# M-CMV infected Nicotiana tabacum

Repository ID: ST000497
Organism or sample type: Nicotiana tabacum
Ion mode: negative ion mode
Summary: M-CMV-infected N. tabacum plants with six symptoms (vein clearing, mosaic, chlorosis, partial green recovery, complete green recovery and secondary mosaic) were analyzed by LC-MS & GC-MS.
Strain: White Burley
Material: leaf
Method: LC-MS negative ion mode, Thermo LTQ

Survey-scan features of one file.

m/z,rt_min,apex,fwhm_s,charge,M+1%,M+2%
413.2,3.94,1.2e4,2,1,17,12
357.2,3.95,7.9e3,2,1,23,12
601.4,3.95,5.0e3,2,1,35,12
289.1,3.98,7.9e3,2,1,21,-
291.2,4.02,1.0e4,2,1,18,-
371.2,4.03,5.3e3,2,1,24,-
242.2,4.07,4.6e4,2,1,16,-
158.2,4.15,1.3e6,2,1,8,1
157.2,4.15,1.4e5,3,-,-,-
204.1,4.15,8.4e3,2,-,-,-
156.5,4.15,5.8e4,2,-,-,-
805.4,4.15,3.8e4,2,1,45,13
327.2,4.16,8.3e5,2,1,19,3
654.9,4.16,4.8e4,3,1,33,7
349.3,4.16,1.1e4,2,1,30,-
155.4,4.16,1.0e4,3,-,-,-
363.1,4.16,8.9e3,2,1,27,-
411.0,4.16,6.3e3,3,1,34,-
677.4,4.17,9.7e3,2,1,37,13
654.2,4.17,6.0e3,2,-,-,-
275.2,4.19,1.2e4,2,1,18,-
334.1,4.20,1.2e4,2,1,23,-
321.2,4.22,5.2e3,2,1,21,-
203.1,4.22,5.1e3,2,-,-,-
333.2,4.24,2.0e4,2,-,-,-
403.3,4.25,6.1e3,2,1,24,-
273.2,4.25,5.1e3,2,1,15,-
835.3,4.27,5.2e3,2,1,38,-
329.3,4.28,1.7e4,2,1,22,-
399.1,4.29,6.0e3,2,1,21,-
83.0,4.32,6.7e3,133,-,-,-
329.3,4.40,4.6e5,2,1,18,3
659.0,4.40,2.0e4,2,1,34,9
413.0,4.40,7.9e3,2,1,24,-
351.2,4.40,6.6e3,2,1,24,-
365.1,4.40,5.5e3,2,1,21,-
803.4,4.42,6.2e4,2,1,47,14
327.3,4.44,6.6e3,2,-,-,-
474.2,4.45,6.2e3,4,1,29,-
329.3,4.45,4.0e4,2,1,19,-
474.1,4.45,5.0e3,2,1,35,-
456.4,4.50,5.8e3,2,1,35,-
311.2,4.53,1.5e4,2,1,18,-
329.3,4.55,9.9e3,2,1,21,-
325.3,4.55,5.5e3,2,1,25,-
349.2,4.56,1.2e4,2,1,29,-
579.4,4.64,6.2e3,2,1,32,9
309.2,4.66,1.1e4,2,1,23,-
157.1,4.70,1.5e4,3,-,-,-
508.0,4.70,6.8e3,2,1,34,-
510.1,4.70,5.0e3,2,1,26,30
333.2,4.73,1.1e4,3,1,28,16
715.1,4.73,6.6e3,2,1,26,15
293.2,4.75,2.1e5,2,1,19,3
587.0,4.75,1.4e4,2,1,36,6
377.0,4.75,1.3e4,2,1,25,-
329.2,4.75,5.6e3,2,-,-,-
395.3,4.76,5.4e3,2,1,37,-
92.2,4.81,7.3e3,76,-,-,-
508.1,4.83,1.8e4,2,1,35,-
510.1,4.83,1.2e4,2,1,30,22
447.3,4.83,9.0e3,2,1,29,-
311.2,4.83,6.6e3,2,-,-,-
287.2,4.87,7.0e3,2,1,21,-
483.1,4.88,7.4e3,2,-,-,-
423.3,4.90,5.4e3,2,1,27,-
315.3,4.91,1.9e4,2,1,23,-
733.3,4.91,5.7e3,2,-,-,-
309.2,4.92,2.3e4,2,1,22,-
291.2,4.95,7.8e3,2,-,-,-
263.3,4.95,5.8e3,2,-,-,-
265.2,4.97,1.2e4,2,1,15,-
569.4,4.97,6.0e3,2,1,9,14
190.2,4.98,4.3e5,2,1,11,1
189.3,4.98,7.8e4,2,-,-,-
188.4,4.98,1.2e4,2,-,-,-
291.3,4.99,1.1e4,1,1,28,-
226.2,4.99,1.1e4,2,-,-,-
323.4,5.00,9.0e3,2,1,30,-
171.2,5.00,7.4e3,4,-,-,-
333.3,5.01,8.8e3,3,1,38,-
309.3,5.02,1.1e4,3,-,-,-
315.3,5.03,1.2e4,2,1,23,-
505.5,5.03,6.2e3,4,1,32,27
292.1,5.04,9.8e3,2,-,-,-
311.3,5.05,1.9e4,4,1,22,-
491.4,5.05,8.2e3,2,1,42,20
337.3,5.05,6.1e3,3,1,29,-
427.3,5.05,5.8e3,2,1,45,-
365.4,5.05,5.7e3,2,-,-,-
277.2,5.05,1.0e4,2,1,20,-
317.3,5.05,9.5e3,2,-,-,-
430.1,5.06,1.2e4,2,1,27,-
447.3,5.09,2.6e4,2,1,27,11
396.1,5.09,1.6e4,2,1,43,29
267.3,5.09,7.8e3,2,1,24,-
335.3,5.09,1.2e4,1,1,27,-
437.4,5.09,5.9e3,2,-,-,-
365.2,5.10,9.6e3,2,1,27,-
579.2,5.10,7.6e3,2,1,35,-
269.3,5.11,8.9e3,7,-,-,-
367.3,5.11,7.2e3,2,1,31,-
194.1,5.11,6.0e3,2,1,20,-
322.3,5.12,5.0e3,2,-,-,-
293.3,5.13,1.2e5,2,1,20,-
291.3,5.13,6.4e4,2,1,24,-
315.3,5.13,3.8e4,2,-,-,-
313.3,5.13,3.6e4,2,1,24,-
277.3,5.14,1.8e4,2,1,20,-
859.6,5.14,1.1e4,4,-,-,-
309.3,5.14,1.0e4,5,-,-,-
619.0,5.14,8.1e3,2,1,36,-
607.1,5.16,5.5e4,2,1,26,8
249.2,5.16,6.3e3,2,-,-,-
537.2,5.16,5.1e3,2,-,-,-
315.3,5.17,4.9e4,2,1,22,-
179.0,5.19,2.9e4,171,-,-,-
321.2,5.20,3.0e4,2,1,22,-
263.3,5.20,1.2e4,3,-,-,-
456.8,5.21,4.2e4,1,-,-,-
293.3,5.21,3.6e4,2,1,26,-
413.0,5.21,1.8e4,1,1,25,-
311.4,5.21,1.5e4,4,-,-,-
635.2,5.21,1.2e4,2,1,34,-
277.4,5.21,7.2e3,2,-,-,-
343.4,5.21,7.1e3,2,-,-,-
633.1,5.21,2.5e4,2,1,33,-
579.1,5.21,1.5e4,2,-,-,-
775.5,5.21,6.7e3,2,1,44,-
395.4,5.21,6.4e3,2,-,-,-
649.2,5.22,1.3e4,2,1,24,-
596.6,5.23,1.6e4,2,1,33,-
222.4,5.23,1.0e4,1,-,-,-
319.4,5.23,7.8e3,2,1,34,-
318.5,5.23,7.1e3,12,-,-,-
341.3,5.23,5.8e3,2,1,34,-
621.2,5.24,3.2e5,2,1,25,8
593.2,5.24,1.4e4,2,-,-,-
667.2,5.24,7.2e3,2,-,-,-
537.2,5.24,7.1e3,2,1,33,-
657.2,5.24,6.0e3,2,-,-,-
315.3,5.25,7.3e4,2,1,21,-
199.2,5.25,6.3e4,2,1,13,3
699.3,5.25,1.3e4,2,-,-,-
551.2,5.25,1.1e4,3,1,32,16
937.3,5.25,9.8e3,2,-,-,-
936.5,5.25,5.0e3,2,-,-,-
295.4,5.26,1.1e5,2,1,30,-
297.3,5.27,9.3e4,4,-,-,-
385.3,5.27,1.9e4,2,1,25,-
277.3,5.28,5.3e4,2,1,20,-
338.8,5.28,6.8e3,4,-,-,-
593.1,5.29,3.1e4,2,1,32,-
579.2,5.29,1.7e4,2,1,28,-
249.3,5.29,1.3e4,2,-,-,-
307.4,5.29,8.8e3,2,1,33,-
929.8,5.29,6.4e3,3,1,43,-
265.3,5.29,1.7e5,2,1,14,6
663.1,5.29,2.8e4,2,1,32,12
298.4,5.29,2.1e4,3,-,-,-
359.2,5.29,1.3e4,2,-,-,-
93.0,5.30,2.8e4,284,-,-,-
900.9,5.30,1.6e4,2,1,52,-
327.2,5.30,1.1e4,3,-,-,-
635.2,5.31,4.3e5,2,1,29,8
551.3,5.31,2.6e4,2,1,21,-
321.2,5.31,2.1e4,2,1,18,-
681.0,5.31,8.6e3,3,-,-,-
671.3,5.31,5.8e3,3,-,-,-
238.5,5.32,1.3e4,2,-,-,-
243.3,5.32,6.5e3,3,-,-,-
946.8,5.32,5.6e3,3,-,-,-
213.2,5.32,9.6e5,2,1,14,1
846.3,5.32,4.3e4,25,-,-,-
641.5,5.32,6.8e3,2,1,51,-
293.3,5.33,3.4e4,2,1,16,-
317.3,5.33,1.1e4,2,-,-,-
271.3,5.33,6.0e3,2,1,29,-
299.3,5.34,1.6e5,2,1,21,3
884.2,5.34,6.6e3,7,1,73,-
297.4,5.35,7.4e4,2,1,26,-
593.2,5.35,4.2e4,2,1,25,-
621.1,5.35,5.4e3,2,-,-,-
311.3,5.35,1.5e5,2,1,19,7
309.3,5.35,2.8e4,2,-,-,-
613.5,5.35,7.4e3,2,1,55,-
372.9,5.36,3.4e4,2,1,21,-
677.1,5.36,3.1e4,2,1,30,13
577.4,5.36,1.3e4,3,1,38,13
627.6,5.36,5.2e3,2,1,51,-
269.3,5.37,1.7e4,2,1,20,-
641.5,5.38,1.8e4,2,1,47,-
431.4,5.38,1.3e4,3,1,38,-
321.3,5.38,1.0e4,2,-,-,-
235.2,5.38,6.0e3,2,-,-,-
421.5,5.38,5.7e3,2,-,-,-
254.4,5.38,4.5e6,2,1,16,2
509.5,5.38,2.7e5,2,1,29,6
507.5,5.38,5.4e4,1,-,-,-
913.4,5.38,2.8e4,11,-,-,-
